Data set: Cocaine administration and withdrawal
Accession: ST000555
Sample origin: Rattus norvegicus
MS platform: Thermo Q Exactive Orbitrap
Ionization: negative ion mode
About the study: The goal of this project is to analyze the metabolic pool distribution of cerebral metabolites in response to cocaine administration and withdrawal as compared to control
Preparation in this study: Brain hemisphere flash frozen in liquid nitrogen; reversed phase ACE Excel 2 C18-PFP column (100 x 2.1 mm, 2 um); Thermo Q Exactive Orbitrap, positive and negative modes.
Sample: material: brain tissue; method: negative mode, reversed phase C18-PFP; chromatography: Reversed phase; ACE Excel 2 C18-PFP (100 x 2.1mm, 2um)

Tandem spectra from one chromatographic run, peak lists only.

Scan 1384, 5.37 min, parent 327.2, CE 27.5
283.2,100
229.3,2
191.2,9

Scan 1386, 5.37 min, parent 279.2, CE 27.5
278.9,4
262.2,23
261.2,100
243.2,4

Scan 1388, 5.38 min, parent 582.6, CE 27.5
536.5,2
280.2,8
279.2,100

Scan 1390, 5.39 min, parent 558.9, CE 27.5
541.5,3
540.5,3
512.5,2
428.4,17
427.4,100
374.2,4
336.4,4
297.2,7
279.3,30

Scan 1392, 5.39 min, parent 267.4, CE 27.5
267.2,100
250.3,12
249.2,81
197.3,2
196.1,2
151.2,3
141.3,2
124.3,2
97.0,2
82.9,2

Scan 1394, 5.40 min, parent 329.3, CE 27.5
311.2,5
286.4,4
285.2,100
251.1,2
231.2,8

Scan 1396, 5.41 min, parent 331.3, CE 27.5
331.3,5
314.3,26
313.3,100
312.2,6
287.3,11
286.3,100
285.4,11
232.2,7

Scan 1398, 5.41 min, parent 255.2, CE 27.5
255.2,100
238.2,3
237.2,19

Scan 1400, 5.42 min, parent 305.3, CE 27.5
303.2,6
288.2,7
287.2,36
285.2,4
262.3,4
261.3,100
260.4,10
219.1,3
207.0,4
205.2,3

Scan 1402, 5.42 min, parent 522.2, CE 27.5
436.4,7
435.3,100
417.2,3

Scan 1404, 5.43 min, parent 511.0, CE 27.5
510.8,6
497.7,17
496.3,17
495.4,12
494.3,9
493.4,16
481.4,21
479.5,30
473.3,10
470.7,8
466.2,13
461.7,7
454.2,6
453.3,15
448.6,5
431.3,12
428.4,8
424.3,15
423.3,44
410.4,7
403.3,18
390.0,7
351.2,11
316.1,6
313.1,5
300.3,10
283.3,45
282.3,63
281.5,100
272.2,9
256.3,6
255.2,73
253.2,7
227.1,18
187.0,7
152.9,28

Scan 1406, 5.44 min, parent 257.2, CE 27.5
257.2,55
238.2,100

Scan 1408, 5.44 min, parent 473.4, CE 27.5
473.3,100
459.4,8
458.3,53
457.3,69
444.3,3
443.3,12
416.3,2
401.3,3
268.1,2
267.1,15
206.2,8
205.1,57

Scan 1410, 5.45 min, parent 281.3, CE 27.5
281.4,100
264.2,2
263.2,93
256.3,4
246.3,2
209.2,2
197.3,4
169.1,7
141.1,3

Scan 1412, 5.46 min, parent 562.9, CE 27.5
545.5,15
543.5,17
533.5,7
532.4,6
531.4,7
530.8,5
529.4,4
520.6,9
519.4,15
515.8,6
513.4,13
507.6,15
501.7,10
500.4,4
489.6,6
431.7,12
430.6,12
429.4,100
428.2,82
427.3,17
404.3,4
363.2,5
351.3,6
335.4,3
334.5,9
325.4,75
310.4,10
307.5,4
306.3,14
297.2,46
283.4,5
282.4,6
281.6,17
280.4,4
258.2,4
197.6,13

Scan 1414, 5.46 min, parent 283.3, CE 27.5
283.2,40
265.4,12
264.3,100
174.1,3
127.2,6
97.0,14

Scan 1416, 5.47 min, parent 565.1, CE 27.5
282.3,23
281.3,100

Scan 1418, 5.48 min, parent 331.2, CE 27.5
331.3,5
314.3,23
313.3,100
287.3,8

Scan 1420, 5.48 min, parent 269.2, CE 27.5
269.2,100
252.2,7
251.3,54
225.0,1
204.1,2

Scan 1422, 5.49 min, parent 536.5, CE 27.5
518.5,6
507.7,30
506.6,94
505.7,23
504.6,37
489.6,5
488.5,15
353.3,5
352.3,22
337.4,21
336.3,100
312.3,9
311.3,65
310.3,50
308.4,5
294.4,4
293.3,15
283.2,3
282.4,2
208.2,3
207.1,20
181.2,5

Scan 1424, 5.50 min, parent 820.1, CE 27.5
802.7,9
801.5,4
797.9,5
791.9,5
790.8,9
789.7,10
782.5,5
775.7,5
760.5,6
758.6,27
757.4,4
756.3,9
744.6,19
743.5,24
742.5,26
741.5,7
730.6,8
729.5,11
728.7,10
716.9,4
700.3,8
699.5,51
698.8,10
697.3,15
687.6,16
684.5,16
683.4,32
673.5,13
672.5,20
671.5,69
670.7,17
657.5,9
537.5,12
536.5,100
282.4,6
281.2,53

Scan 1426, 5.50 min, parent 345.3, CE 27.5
331.3,4
314.3,23
313.3,100

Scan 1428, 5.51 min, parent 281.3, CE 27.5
281.2,40
264.2,30
263.2,100
261.1,5
251.3,3
195.0,3
95.0,2

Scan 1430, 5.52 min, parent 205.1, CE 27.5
205.1,100
190.2,1
189.1,4

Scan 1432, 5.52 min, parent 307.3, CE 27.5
290.3,18
289.2,100
287.3,4
279.2,2
233.3,3

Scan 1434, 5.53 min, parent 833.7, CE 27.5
743.6,32
742.6,73
741.7,84
702.7,4
701.6,35
700.6,84
699.6,100
697.6,3
671.5,18
670.8,5
578.3,15
577.4,35
572.4,5
571.2,20
570.3,13
569.3,7
554.4,22
553.3,97
552.4,64
551.3,32
416.2,7
415.2,17
409.2,4
392.3,13
391.3,57
390.3,20
389.3,31
298.1,3
297.0,23
280.3,8
279.3,35
256.2,4
255.2,40
254.2,13
253.3,16
241.0,26

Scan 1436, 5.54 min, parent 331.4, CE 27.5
331.4,3
314.2,15
313.3,100

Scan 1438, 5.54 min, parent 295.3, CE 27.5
295.3,57
293.2,4
291.2,6
281.8,19
280.4,3
279.4,9
278.3,23
277.3,100
276.2,3
275.3,5
267.2,6
263.1,14
256.4,2
253.3,4
252.5,2
251.1,10
239.4,3
237.2,14
234.9,2
225.3,7
223.4,3
222.0,3
220.0,3
219.2,3
213.3,3
211.2,7
209.2,3
197.0,6
195.0,2
169.5,3
167.1,5
153.0,2
127.2,4
96.8,3

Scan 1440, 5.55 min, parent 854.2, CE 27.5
854.4,4
838.6,4
837.6,9
824.2,5
796.5,2
795.5,2
794.4,4
792.5,36
791.5,6
790.4,10
779.4,3
778.5,12
777.6,4
733.4,22
732.1,8
723.6,3
707.8,3
707.2,4
706.5,2
705.5,7
690.8,6
601.4,3
595.2,3
578.3,9
577.2,100
575.2,3
574.5,2
573.3,9
569.3,4
553.5,2
552.3,9
551.3,80
389.3,5
297.1,5
279.2,5
253.1,3

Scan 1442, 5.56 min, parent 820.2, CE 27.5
758.6,51
743.5,15
742.7,4
700.5,15
699.5,100
684.6,2
673.5,20
672.8,4
671.5,9
670.7,3
419.3,2
